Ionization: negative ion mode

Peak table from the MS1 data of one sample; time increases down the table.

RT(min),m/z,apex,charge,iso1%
79.83,1025.864,1.7e3,-,-
79.83,597.262,1.6e3,-,-
79.83,825.307,1.5e3,-,-
79.83,260.951,1.3e3,-,-
79.86,477.327,8.2e3,-,-
79.86,219.966,6.4e3,-,-
79.86,304.113,3.5e3,-,-
79.86,775.276,2.8e3,-,-
79.86,591.060,2.2e3,-,-
79.86,660.040,1.6e3,-,-
79.86,644.324,1.5e3,-,-
79.86,704.864,1.2e3,-,-
79.86,490.913,1.2e3,-,-
79.89,549.260,1.1e4,-,-
79.89,460.915,9.3e3,-,-
79.89,207.060,7.4e3,-,-
79.89,624.281,3.3e3,-,-
79.91,584.357,5.5e3,-,-
79.91,671.335,4.0e3,-,-
79.91,491.306,2.5e3,-,-
79.91,653.336,2.2e3,-,-
79.91,530.969,1.5e3,-,-
79.94,537.348,6.9e3,-,-
79.94,354.938,5.6e3,-,-
79.94,587.326,3.0e3,-,-
79.94,461.295,2.8e3,-,-
79.94,422.925,2.3e3,-,-
79.94,378.661,1.7e3,-,-
79.94,1042.650,1.4e3,-,-
79.94,697.215,1.3e3,-,-
79.97,416.091,1.0e4,-,-
79.97,689.588,3.3e3,-,-
79.97,463.915,2.9e3,-,-
79.97,655.424,2.8e3,-,-
79.97,731.303,2.4e3,-,-
79.97,372.887,2.4e3,-,-
79.97,478.330,2.2e3,-,-
79.97,893.298,1.8e3,-,-
79.97,585.349,1.6e3,-,-
79.97,1221.845,1.3e3,-,-
80.06,804.508,4.9e3,-,-
80.09,565.116,1.4e4,-,-
80.09,475.220,1.1e4,-,-
80.09,1088.800,1.1e4,1,63
80.09,619.154,8.4e3,-,-
80.09,287.573,6.1e3,-,-
80.09,647.076,4.3e3,-,-
80.12,749.556,1.3e4,1,40
80.12,591.140,1.1e4,-,-
80.12,775.554,1.0e4,-,-
80.12,529.159,7.4e3,-,-
80.12,895.041,5.7e3,-,-
80.12,582.752,5.6e3,-,-
80.12,711.047,5.6e3,-,-
80.12,677.086,4.6e3,-,-
80.15,494.035,7.0e3,-,-
80.15,519.156,5.8e3,-,-
80.15,758.505,3.9e3,-,-
80.19,364.894,1.2e4,-,-
80.19,447.225,9.1e3,-,-
80.19,487.165,8.0e3,-,-
80.19,366.891,7.6e3,-,-
80.19,510.825,6.0e3,-,-
80.19,507.156,3.8e3,-,-
80.22,429.214,1.6e3,-,-
80.26,403.235,1.0e4,-,-
80.26,385.225,8.2e3,-,-
80.26,663.070,5.1e3,1,32
80.26,1365.992,4.9e3,-,-
80.26,759.508,4.3e3,-,-
80.26,1265.996,3.4e3,-,-
80.26,649.186,2.8e3,-,-
80.26,1465.990,2.6e3,-,-
80.26,897.041,2.5e3,-,-
80.26,437.197,2.2e3,-,-
80.26,778.326,2.0e3,-,-
80.26,795.118,1.3e3,-,-
80.34,1105.974,3.3e3,-,-
80.34,603.179,3.0e3,-,-
80.34,651.182,2.4e3,-,-
80.34,923.078,2.2e3,-,-
80.34,883.246,2.0e3,-,-
80.34,621.190,1.5e3,-,-
80.38,925.075,3.4e3,-,-
80.38,1264.772,2.8e3,-,-
80.38,782.197,2.6e3,-,-
80.38,722.175,2.2e3,-,-
80.42,540.856,1.1e4,1,22
80.42,610.153,5.8e3,1,24
80.42,328.888,5.4e3,-,-
80.42,496.866,4.2e3,-,-
80.42,494.869,3.3e3,-,-
80.42,300.028,2.7e3,-,-
80.42,686.787,2.2e3,-,-
80.42,360.049,2.2e3,-,-
80.42,404.039,1.7e3,-,-
80.42,286.950,1.7e3,-,-
80.42,657.972,1.4e3,-,-
80.42,456.032,1.4e3,-,-
80.46,712.825,1.2e4,1,29
80.46,843.965,1.1e4,1,41
80.46,538.859,9.8e3,1,19
80.46,207.060,9.2e3,1,11
80.46,841.967,8.2e3,1,30
80.46,160.957,7.9e3,-,-
80.46,656.816,7.2e3,-,-
80.46,668.001,6.5e3,1,34
80.46,718.816,6.1e3,1,25
80.46,326.890,5.8e3,-,-
80.46,318.859,5.6e3,-,-
80.46,658.813,5.4e3,-,-
80.46,599.377,5.2e3,-,-
80.46,316.861,5.0e3,-,-
80.46,836.362,4.4e3,-,-
80.46,654.820,3.7e3,-,-
80.46,282.900,2.9e3,-,-
80.46,320.856,2.7e3,-,-
80.46,530.827,2.7e3,-,-
80.46,322.901,2.4e3,-,-
80.46,660.810,2.1e3,-,-
80.46,532.824,2.1e3,-,-
80.46,598.810,2.0e3,-,-
80.46,971.111,1.8e3,-,-
80.46,284.898,1.8e3,-,-
80.46,525.196,1.4e3,-,-
80.46,508.845,1.3e3,-,-
80.46,304.113,1.3e3,-,-
80.46,274.898,1.2e3,-,-
80.50,460.915,6.5e3,1,19
80.50,548.850,1.7e3,-,-
80.60,1113.216,1.3e3,-,-
80.81,714.820,5.3e3,-,-
80.81,716.817,4.6e3,-,-
80.81,442.849,2.2e3,1,15
80.81,633.990,2.1e3,-,-
80.81,631.000,1.8e3,-,-
80.81,891.248,1.8e3,1,37
80.81,718.814,1.8e3,-,-
81.13,506.847,6.3e3,-,-
81.13,463.915,1.4e3,-,-
81.20,716.819,2.8e3,-,-
81.20,712.824,2.5e3,-,-
81.20,718.817,1.4e3,-,-
81.26,550.847,1.3e3,-,-
